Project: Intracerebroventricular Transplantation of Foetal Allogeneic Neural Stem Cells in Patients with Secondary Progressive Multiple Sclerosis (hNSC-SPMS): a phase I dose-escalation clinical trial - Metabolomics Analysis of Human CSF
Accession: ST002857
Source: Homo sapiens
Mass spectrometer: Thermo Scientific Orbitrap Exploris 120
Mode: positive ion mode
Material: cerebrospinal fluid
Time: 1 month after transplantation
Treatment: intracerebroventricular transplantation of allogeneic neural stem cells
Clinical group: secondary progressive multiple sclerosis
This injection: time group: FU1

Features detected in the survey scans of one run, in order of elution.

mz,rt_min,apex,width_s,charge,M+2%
800.1628,2.76,4.0e4,3,-,-
147.9837,2.76,4.5e5,3,-,-
297.2400,2.77,4.8e5,2,1,-
785.1467,2.77,1.8e5,3,1,47
880.2600,2.77,1.0e5,4,-,-
780.1914,2.77,6.3e4,2,-,-
432.9182,2.77,5.7e4,7,-,-
854.2291,2.77,7.3e5,5,-,-
113.0711,2.77,6.8e5,2,-,-
124.0870,2.77,5.1e5,2,-,-
871.1808,2.77,3.2e5,4,1,58
817.1934,2.77,2.3e5,5,-,-
663.4659,2.77,1.3e5,3,1,-
882.2596,2.77,6.5e4,4,-,-
658.5106,2.77,6.4e4,2,1,-
616.1225,2.77,4.8e4,5,-,-
614.4841,2.78,1.8e5,2,-,-
877.2674,2.78,1.1e5,2,-,-
799.1626,2.78,6.2e4,3,-,-
801.1612,2.78,4.5e4,4,1,-
702.2140,2.78,5.9e5,5,1,40
878.2850,2.78,2.1e5,3,-,-
879.2850,2.78,1.9e5,2,1,33
427.2456,2.78,1.5e5,1,-,-
689.0651,2.78,4.1e4,1,-,-
716.2295,2.79,2.3e5,2,1,49
447.1846,2.79,1.2e5,1,-,-
925.1720,2.79,6.4e4,4,1,64
308.0258,2.79,4.3e4,3,-,-
629.0983,2.79,2.0e5,1,1,-
570.4578,2.79,1.8e5,1,-,-
565.0822,2.79,1.7e5,2,1,32
95.0606,2.79,1.3e5,2,-,-
108.0684,2.79,1.0e5,1,-,-
583.0929,2.79,1.0e5,1,1,-
100.0759,2.79,8.1e4,10,-,-
82.0527,2.79,7.2e4,2,-,-
125.0711,2.79,6.5e4,1,-,-
84.0809,2.79,6.1e4,4,-,-
561.1115,2.79,6.0e4,1,-,-
84.0445,2.79,5.7e4,3,-,-
651.0808,2.79,5.1e4,1,-,-
83.0605,2.79,5.8e5,2,-,-
469.3136,2.79,3.2e5,1,1,-
540.1242,2.79,3.1e5,1,1,25
523.0975,2.79,3.1e5,1,1,23
553.1004,2.79,1.5e5,5,-,-
613.0670,2.79,9.9e4,2,1,-
924.1951,2.79,8.8e4,3,-,-
549.0730,2.79,7.9e4,1,-,-
878.1895,2.80,4.7e5,3,1,45
619.4396,2.80,3.6e5,3,1,7
697.0759,2.80,1.0e5,1,1,49
669.1747,2.80,4.2e4,6,-,-
597.2017,2.80,4.1e4,2,-,-
577.4201,2.80,4.1e4,3,-,-
811.6019,2.80,4.0e4,5,-,-
114.0735,2.80,5.9e5,2,-,-
242.9254,2.80,7.7e4,1,-,-
493.2024,2.80,4.5e4,3,-,-
132.9873,2.80,4.3e4,2,-,-
300.0552,2.80,4.0e4,2,-,-
401.0754,2.81,5.3e5,2,1,20
135.0029,2.81,4.9e5,2,-,-
391.0912,2.81,4.3e5,2,1,17
216.9227,2.81,3.8e5,4,-,-
473.1151,2.81,3.6e5,2,1,21
467.1239,2.81,2.8e5,2,1,-
270.9778,2.81,2.6e5,2,-,-
447.1000,2.81,2.3e5,2,1,21
73.0465,2.81,2.1e5,1,-,-
171.9430,2.81,1.8e5,1,-,-
218.9197,2.81,1.3e5,4,-,-
535.1707,2.81,1.0e5,1,-,-
312.3261,2.81,9.2e4,3,-,-
431.0683,2.81,9.1e4,2,1,-
173.9412,2.81,8.8e4,1,-,-
374.3031,2.81,5.9e4,3,-,-
284.9101,2.81,5.2e4,4,-,-
162.9070,2.81,4.4e4,5,-,-
555.0976,2.81,4.1e4,4,-,-
575.4133,2.81,6.2e5,3,1,-
877.1889,2.81,5.6e5,4,-,-
429.0888,2.81,5.2e5,2,1,25
415.0368,2.81,4.5e5,2,1,18
359.0284,2.81,1.4e5,2,-,-
923.1947,2.81,1.1e5,3,-,-
382.0446,2.81,1.1e5,2,-,-
503.1622,2.81,6.8e4,2,-,-
725.1441,2.81,5.2e4,2,-,-
147.0644,2.81,5.0e4,2,-,-
811.6689,2.81,4.7e4,4,1,-
504.1580,2.81,4.6e4,2,-,-
136.0482,2.81,4.2e4,3,-,-
491.1618,2.81,4.0e4,1,-,-
124.0871,2.82,6.2e5,1,-,-
83.0605,2.82,5.1e5,1,-,-
543.1685,2.82,3.6e5,2,1,-
128.1183,2.82,2.4e5,2,-,-
87.0918,2.82,1.9e5,1,-,-
763.0839,2.82,1.5e5,1,1,-
711.1280,2.82,1.2e5,2,1,48
179.0927,2.82,9.1e4,3,-,-
383.2041,2.82,7.0e4,15,-,-
567.0617,2.82,6.0e4,1,-,-
176.1056,2.82,5.9e4,2,-,-
925.1961,2.82,5.8e4,3,-,-
155.1291,2.82,5.5e4,2,-,-
167.1292,2.82,5.2e4,2,-,-
717.0790,2.82,4.8e4,2,-,-
361.2221,2.82,4.5e4,3,-,-
449.1138,2.82,4.2e4,2,-,-
85.0761,2.82,6.8e5,2,-,-
593.1582,2.82,1.5e5,5,1,-
110.0715,2.82,1.3e5,2,-,-
126.1027,2.82,1.3e5,2,-,-
111.0919,2.82,1.2e5,4,-,-
95.0605,2.82,7.0e4,2,-,-
101.0711,2.82,7.0e4,2,-,-
101.1075,2.82,5.8e4,2,-,-
161.0822,2.82,5.1e4,3,-,-
165.1135,2.82,4.6e4,3,-,-
482.4054,2.83,3.3e5,3,-,-
526.4317,2.83,2.6e5,1,1,-
321.3151,2.83,1.7e5,3,1,-
675.6764,2.83,1.7e5,2,1,-
505.0870,2.83,1.7e5,2,1,13
695.0968,2.83,1.0e5,2,-,-
225.0429,2.83,7.9e4,1,-,-
131.9037,2.83,5.1e4,4,-,-
223.9884,2.83,4.9e4,14,-,-
360.3240,2.83,2.4e5,1,-,-
722.1860,2.83,2.3e5,3,-,-
717.2303,2.83,1.6e5,3,-,-
713.1075,2.83,1.2e5,2,-,-
488.8727,2.83,1.2e5,3,-,-
877.2675,2.83,1.0e5,2,-,-
709.1483,2.83,7.4e4,2,-,-
799.1830,2.83,4.9e4,3,-,-
841.1804,2.83,4.6e4,3,-,-
697.0947,2.83,4.5e4,2,-,-
234.1320,2.84,1.0e5,2,-,-
906.8269,2.84,7.8e4,3,-,-
437.1934,2.84,5.5e4,2,-,-
789.1447,2.84,5.0e4,2,-,-
703.8677,2.84,4.0e4,1,-,-
609.7157,2.84,3.9e4,1,-,-
140.0683,2.84,2.4e5,4,-,-
239.2370,2.84,1.4e5,2,-,-
353.2664,2.84,1.4e5,2,-,-
841.0613,2.84,7.5e4,1,-,-
810.5986,2.84,7.0e4,2,-,-
339.1577,2.84,4.9e4,1,-,-
595.1555,2.84,4.1e4,5,-,-
254.6452,2.84,3.9e4,2,-,-
425.2875,2.84,5.3e5,1,1,-
721.1853,2.84,4.2e5,3,-,-
785.1466,2.84,3.6e5,2,1,51
905.0802,2.84,2.2e5,2,1,72
420.8850,2.84,1.5e5,3,-,-
768.1178,2.84,9.8e4,2,1,69
483.4088,2.84,9.5e4,2,-,-
781.1891,2.84,9.2e4,2,-,-
782.1893,2.84,7.5e4,2,-,-
719.2282,2.84,6.5e4,2,-,-
783.1871,2.84,6.2e4,3,-,-
624.8476,2.84,6.1e4,2,-,-
918.1543,2.84,5.6e4,2,-,-
145.9855,2.85,5.3e5,5,-,-
716.2297,2.85,3.1e5,2,-,-
635.1300,2.85,2.2e5,3,1,29
878.2854,2.85,1.9e5,2,1,80
723.1833,2.85,1.5e5,3,1,14
350.3268,2.85,1.3e5,2,-,-
780.1917,2.85,7.1e4,1,-,-
875.1787,2.85,6.9e4,3,-,-
877.1889,2.85,4.7e5,2,1,68
438.3791,2.85,4.0e5,3,1,-
394.3528,2.85,3.6e5,2,1,-
247.1666,2.85,3.1e5,2,-,-
876.2678,2.85,1.8e5,1,-,-
727.1232,2.85,1.5e5,2,-,-
651.1250,2.85,1.3e5,1,-,-
145.9792,2.85,1.0e5,2,-,-
598.1484,2.85,8.4e4,1,-,-
147.9774,2.85,4.8e4,3,-,-
322.0777,2.87,5.4e5,2,-,-
308.0257,2.87,4.5e5,3,-,-
568.1916,2.87,4.5e5,2,-,-
389.1119,2.87,2.7e5,3,-,-
608.8771,2.87,2.3e5,16,-,-
300.0611,2.87,2.1e5,2,-,-
249.0584,2.87,2.0e5,3,-,-
264.0902,2.87,1.6e5,2,-,-
315.0929,2.87,4.9e5,2,-,-
73.0465,2.87,4.7e5,1,-,-
298.0819,2.87,4.4e5,2,-,-
541.1431,2.87,4.1e5,3,-,-
299.0794,2.87,3.8e5,2,-,-
168.0549,2.87,3.2e5,2,-,-
301.0587,2.87,2.8e5,1,-,-
147.0642,2.87,2.7e5,2,-,-
139.9077,2.87,2.3e5,2,-,-
150.0443,2.87,2.3e5,2,-,-
341.0540,2.87,1.8e5,2,-,-
147.0661,2.87,1.5e5,2,-,-
283.0487,2.87,1.4e5,2,-,-
617.0911,2.88,4.4e5,2,-,-
282.0512,2.88,2.4e5,2,-,-
191.0710,2.88,2.2e5,2,-,-
696.1049,2.88,2.0e5,2,-,-
431.9172,2.88,1.5e5,6,-,-
543.1005,2.88,2.7e5,3,-,-
543.1030,2.88,3.7e5,2,-,-
80.0369,2.89,3.3e5,4,-,-
809.5871,2.89,2.0e5,5,-,-
80.0495,2.89,4.9e5,2,-,-
540.1249,2.89,4.3e5,1,-,-
411.0938,2.89,3.1e5,10,1,-
838.8387,2.89,1.9e5,8,-,-
709.1487,2.90,6.1e5,1,1,34
451.3397,2.90,4.9e5,1,-,-
711.1276,2.90,3.4e5,1,1,-
854.2476,2.90,2.9e5,1,-,-
472.9021,2.90,2.2e5,25,-,-
702.2141,2.90,2.0e5,1,-,-
709.1677,2.90,1.7e5,1,-,-
634.8763,2.90,3.9e5,10,-,-
702.8641,2.90,3.9e5,14,-,-
140.0683,2.90,3.4e5,3,-,-
770.8513,2.90,2.5e5,6,-,-
787.6048,2.90,2.4e5,8,1,-
727.1230,2.90,2.4e5,1,-,-
480.1573,2.90,2.2e5,1,-,-
420.8851,2.90,2.1e5,9,-,-
728.1231,2.90,1.9e5,1,1,-
919.1524,2.90,1.8e5,1,-,-
352.8976,2.90,1.5e5,8,-,-
704.1936,2.90,1.3e5,1,-,-
781.1882,2.90,1.2e5,1,-,-
705.1936,2.90,1.0e5,1,-,-
556.8604,2.90,1.0e5,8,-,-
228.9557,2.90,9.3e4,2,-,-
812.6172,2.90,8.2e4,1,-,-
223.9883,2.90,7.7e4,2,-,-
437.1935,2.90,5.9e4,3,-,-
782.5676,2.91,6.5e4,4,-,-
813.6846,2.91,4.7e4,2,-,-
835.6024,2.91,4.3e4,2,-,-
358.2438,2.91,1.9e5,2,-,-
378.7574,2.91,5.4e4,2,-,-
770.4374,2.92,8.1e4,2,-,-
489.2413,2.92,5.1e4,1,-,-
736.8575,2.92,3.9e4,1,-,-
683.5437,2.92,3.9e5,1,1,-
421.2538,2.92,3.8e5,1,1,-
234.1319,2.92,1.5e5,3,-,-
239.2369,2.92,1.4e5,2,1,-
523.3830,2.92,4.5e4,2,2,-
188.0004,2.93,4.5e4,2,-,-
785.1467,2.94,5.4e5,1,1,51
669.1564,2.94,3.9e5,1,1,36
727.1227,2.94,3.2e5,1,1,30
635.1298,2.94,2.4e5,2,1,41
917.1529,2.94,2.4e5,2,-,-
447.0995,2.94,1.2e5,2,1,-
651.1251,2.94,8.1e4,2,1,44
373.0814,2.94,5.6e4,1,-,-
383.2041,2.94,5.5e4,22,-,-
730.2099,2.94,3.8e4,1,-,-
355.0700,2.94,4.4e5,2,1,14
355.2820,2.94,2.1e5,2,1,-
731.1309,2.94,1.9e5,1,1,48
732.2248,2.94,1.9e5,1,1,63
781.1885,2.94,1.8e5,2,1,45
299.0617,2.94,1.7e5,2,-,-
725.1229,2.94,1.3e5,1,1,-
564.1252,2.94,1.3e5,3,-,-
248.0589,2.94,1.2e5,1,-,-
374.0972,2.94,9.8e4,3,-,-
780.1914,2.94,8.2e4,2,-,-
776.2324,2.94,7.5e4,3,1,42
630.1746,2.94,6.5e4,1,-,-
598.1481,2.94,4.6e4,2,-,-
367.2455,2.94,3.8e4,5,-,-
121.9663,2.95,5.7e5,7,-,-
582.2076,2.95,2.8e5,3,1,27
575.1058,2.95,1.5e5,6,-,-
912.1976,2.95,1.3e5,3,1,74
540.1461,2.95,1.0e5,2,-,-
744.8525,2.95,8.5e4,6,-,-
100.1123,2.95,7.0e4,16,-,-
577.1028,2.95,6.2e4,4,-,-
581.1140,2.95,6.1e4,3,-,-
308.0257,2.95,6.0e4,2,-,-
630.1932,2.95,5.6e4,4,-,-
582.1142,2.95,4.0e4,2,-,-
295.9424,2.95,3.9e4,8,-,-
423.3083,2.95,3.8e4,1,-,-
880.8274,2.95,3.8e4,5,-,-
80.0495,2.95,5.9e5,22,-,-
147.9837,2.95,2.8e5,2,-,-
118.0864,2.95,2.2e5,13,-,-
111.0204,2.95,1.5e5,19,-,-
627.1194,2.95,1.3e5,5,1,26
105.0425,2.95,6.0e4,2,-,-
123.9645,2.96,3.4e5,4,-,-
481.1569,2.96,7.7e4,11,-,-
427.2205,2.96,5.3e4,21,-,-
170.0964,2.96,8.9e4,22,-,-
247.1666,2.97,3.2e5,7,1,-
105.9537,2.97,1.5e5,7,-,-
135.0029,2.97,1.5e5,6,-,-
130.1591,2.97,1.3e5,26,-,-
846.1137,2.97,1.3e5,2,-,-
145.9792,2.97,9.5e4,16,-,-
171.1492,2.97,6.9e4,22,-,-
576.1059,2.97,6.7e4,6,-,-
110.5218,2.97,6.1e4,4,-,-
376.3186,2.97,6.1e4,3,-,-
229.1410,2.97,5.9e4,7,-,-
711.1276,2.97,5.6e4,1,1,50
482.1536,2.97,4.8e4,11,-,-
633.4557,2.97,4.6e4,3,-,-
284.9102,2.97,4.5e4,8,-,-
511.1284,2.97,4.2e4,1,-,-
799.1623,2.97,4.6e5,3,1,49
540.8897,2.97,2.7e5,7,1,-
103.9555,2.97,2.7e5,3,-,-
608.8772,2.97,2.4e5,7,-,-
795.2060,2.97,2.1e5,3,1,36
794.2068,2.97,2.1e5,3,-,-
840.1577,2.97,1.6e5,2,1,69
745.1538,2.97,5.4e4,2,1,57
319.2244,2.97,4.2e4,7,-,-
619.0985,2.97,5.7e5,2,1,39
614.1430,2.97,3.5e5,2,1,29
702.2141,2.97,3.2e5,6,1,43
480.1574,2.97,2.4e5,7,-,-
472.9021,2.97,2.0e5,6,-,-
597.1170,2.97,8.8e4,1,1,-
584.4739,2.97,7.0e4,2,1,-
790.2486,2.97,5.5e4,5,1,-
707.1697,2.98,5.7e5,7,1,38
687.1667,2.98,1.4e5,2,1,47
174.1277,2.98,1.2e5,22,1,-
589.4290,2.98,1.0e5,2,1,-
147.9774,2.98,5.3e4,7,-,-
242.9255,2.98,4.6e4,6,-,-
488.1092,2.98,1.3e5,15,-,-
158.0964,2.98,8.4e4,7,-,-
261.1309,2.98,6.3e4,22,-,-
635.1486,2.99,1.0e5,6,1,-
335.2558,2.99,4.7e4,1,-,-
85.0762,2.99,6.1e5,2,-,-
113.0711,2.99,5.2e5,1,-,-
83.0605,2.99,4.5e5,1,-,-
124.0871,2.99,4.2e5,1,-,-
429.0887,2.99,3.2e5,2,1,27
545.4028,2.99,2.1e5,3,1,-
128.1184,2.99,2.1e5,3,-,-
87.0918,2.99,1.9e5,1,-,-
540.4474,2.99,1.5e5,4,1,-
95.0606,2.99,5.9e4,3,-,-
357.0493,2.99,5.2e4,1,-,-
447.0996,3.00,2.5e5,2,1,18
126.1027,3.00,2.0e5,2,-,-
725.1228,3.00,1.8e5,2,1,57
731.1305,3.00,1.7e5,2,1,46
775.1569,3.00,1.7e5,4,1,45
101.0712,3.00,1.2e5,1,-,-
213.1418,3.00,7.0e4,22,-,-
799.1187,3.00,5.2e4,1,-,-
597.2023,3.00,5.0e4,2,-,-
685.1876,3.00,1.1e5,4,1,46
256.2635,3.00,1.0e5,2,-,-
676.8650,3.00,6.6e4,7,-,-
724.3626,3.00,3.9e4,5,-,-
501.3765,3.01,3.6e5,4,1,6
496.4212,3.01,1.3e5,4,1,-
69.0446,3.01,1.2e5,6,-,-
797.1830,3.01,2.4e5,3,-,-
705.2129,3.01,4.7e4,2,-,-
798.1835,3.02,2.0e5,3,1,27
792.2278,3.02,1.2e5,2,1,44
723.3607,3.02,8.3e4,4,-,-
363.9298,3.02,8.3e4,8,-,-
573.1478,3.02,5.4e4,2,-,-
457.3502,3.02,7.3e5,4,1,4
113.0711,3.02,4.1e5,1,-,-
619.0985,3.02,3.4e5,2,1,29
124.0871,3.02,3.1e5,1,-,-
83.0605,3.02,2.8e5,1,-,-
87.0918,3.02,1.5e5,1,-,-
111.0919,3.02,1.3e5,2,-,-
452.3947,3.02,1.2e5,2,1,-
101.0711,3.02,1.0e5,1,-,-
97.0762,3.02,8.2e4,2,-,-
165.1135,3.02,5.5e4,3,-,-
474.9401,3.02,4.6e4,7,-,-
